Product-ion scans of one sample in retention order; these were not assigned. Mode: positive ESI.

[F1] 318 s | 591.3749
151.0156 | 56
250.9047 | 30
273.9901 | 41
335.1813 | 45
353.6909 | 67
486.1562 | 43
488.3357 | 36
508.2905 | 43
545.3600 | 114
546.3575 | 39
549.5236 | 58
558.0005 | 56
559.0333 | 45
581.3838 | 64
589.4241 | 37
591.3715 | 999

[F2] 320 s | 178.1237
91.0561 | 149
119.0485 | 241
126.9780 | 67
144.0371 | 73
178.1247 | 999

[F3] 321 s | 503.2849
110.0674 | 19
136.9292 | 23
139.0741 | 14
148.0594 | 10
203.1284 | 18
222.1420 | 15
229.1443 | 18
234.1227 | 28
235.0409 | 10
268.2657 | 14
305.0719 | 11
311.1768 | 16
339.1774 | 13
399.2405 | 22
417.1374 | 12
442.9771 | 11
444.2737 | 16
455.7487 | 12
457.2776 | 121
458.2719 | 12
460.3051 | 23
488.7924 | 14
500.3295 | 17
501.1204 | 30
501.3900 | 13
503.2837 | 999

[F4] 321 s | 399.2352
79.0214 | 70
125.0205 | 70
133.1003 | 73
223.9807 | 70
278.2169 | 53
295.1873 | 65
319.0625 | 53
324.6702 | 79
337.1838 | 76
341.1741 | 51
346.9880 | 95
353.2391 | 48
354.2600 | 51
356.9922 | 123
357.1941 | 53
366.9878 | 138
378.0052 | 182
385.3218 | 98
399.2349 | 999

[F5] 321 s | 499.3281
87.0437 | 999
88.0459 | 100
145.0954 | 109
161.1359 | 92
203.1227 | 92
227.1984 | 55
233.0349 | 172
233.1745 | 95
369.9583 | 60
388.0109 | 57
408.2655 | 52
415.2433 | 80
457.2488 | 80
457.2836 | 126
458.2923 | 49
459.1855 | 100
467.0392 | 86
482.2875 | 77
492.8922 | 49
497.3325 | 86
499.3336 | 327

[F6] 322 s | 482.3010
87.0434 | 999
117.0920 | 69
121.1021 | 89
134.8815 | 58
145.0933 | 150
172.9984 | 83
176.8941 | 66
203.1278 | 193
248.9850 | 58
285.7924 | 58
344.1647 | 66
354.7826 | 49
378.8968 | 49
381.2543 | 72
407.8080 | 78
425.8257 | 63
434.9979 | 52
448.9051 | 72
466.0373 | 81
467.8382 | 58

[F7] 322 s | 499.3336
87.0438 | 999
133.9711 | 121
152.9398 | 97
175.1339 | 92
203.1286 | 349
261.1464 | 102
262.1701 | 145
268.9213 | 102
349.1912 | 82
372.8708 | 102
399.2379 | 107
401.0182 | 97
402.7843 | 87
412.2808 | 78
453.3052 | 121
457.2717 | 228
458.5495 | 116
461.8113 | 97
481.3016 | 87
481.8004 | 121
482.0695 | 97
482.5447 | 150
484.8501 | 179
499.3276 | 107

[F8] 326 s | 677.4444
99.0824 | 49
162.0545 | 58
169.0262 | 52
221.0099 | 40
233.1749 | 36
399.1902 | 49
437.2006 | 50
506.3462 | 40
516.9262 | 43
526.9005 | 47
545.0076 | 34
565.8901 | 40
577.3090 | 31
591.9536 | 36
612.8923 | 36
627.2103 | 36
628.0294 | 43
646.6535 | 38
674.8741 | 29
677.4451 | 999

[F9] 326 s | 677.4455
87.0480 | 55
147.0338 | 57
293.0661 | 46
395.0459 | 39
472.8857 | 41
479.9773 | 59
512.9344 | 46
591.0308 | 70
600.0338 | 57
616.4518 | 63
629.5260 | 46
636.1962 | 39
637.2007 | 37
646.9982 | 41
653.4843 | 55
674.5000 | 37
675.0069 | 41
677.4492 | 999

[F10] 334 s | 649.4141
77.0053 | 114
201.1084 | 87
270.8330 | 84
291.8839 | 111
365.1970 | 93
387.0161 | 54
413.1653 | 93
520.0096 | 66
546.3667 | 51
582.1393 | 69
582.9323 | 69
603.4088 | 51
604.4255 | 60
611.0038 | 108
639.8660 | 84
646.4465 | 51
649.4172 | 999

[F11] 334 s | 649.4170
131.0307 | 28
188.8536 | 23
258.9795 | 39
260.9138 | 29
271.1530 | 31
357.1429 | 35
425.2122 | 39
437.2430 | 26
534.0688 | 23
561.3605 | 29
567.1935 | 29
571.4055 | 21
573.4042 | 29
586.3027 | 21
588.0961 | 30
588.9241 | 28
591.6043 | 20
603.4045 | 20
608.9926 | 20
631.0212 | 25
646.4658 | 43
649.4155 | 999

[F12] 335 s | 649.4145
98.9866 | 20
187.1446 | 26
206.9991 | 32
211.1697 | 34
212.1382 | 23
249.1405 | 28
250.9612 | 19
269.0498 | 22
275.0143 | 20
349.1966 | 23
487.3098 | 31
561.3649 | 17
563.0321 | 22
578.4731 | 15
587.0017 | 40
591.1184 | 20
603.4106 | 89
604.3889 | 33
604.4239 | 28
605.3997 | 20
606.9992 | 20
637.2555 | 17
643.6928 | 21
646.4586 | 16
646.9302 | 21
647.2579 | 19
647.5698 | 22
649.4152 | 999

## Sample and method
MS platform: maXis
Study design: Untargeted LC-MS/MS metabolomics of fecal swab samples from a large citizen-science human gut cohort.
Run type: blank
Project: AmericanGut3K dataset
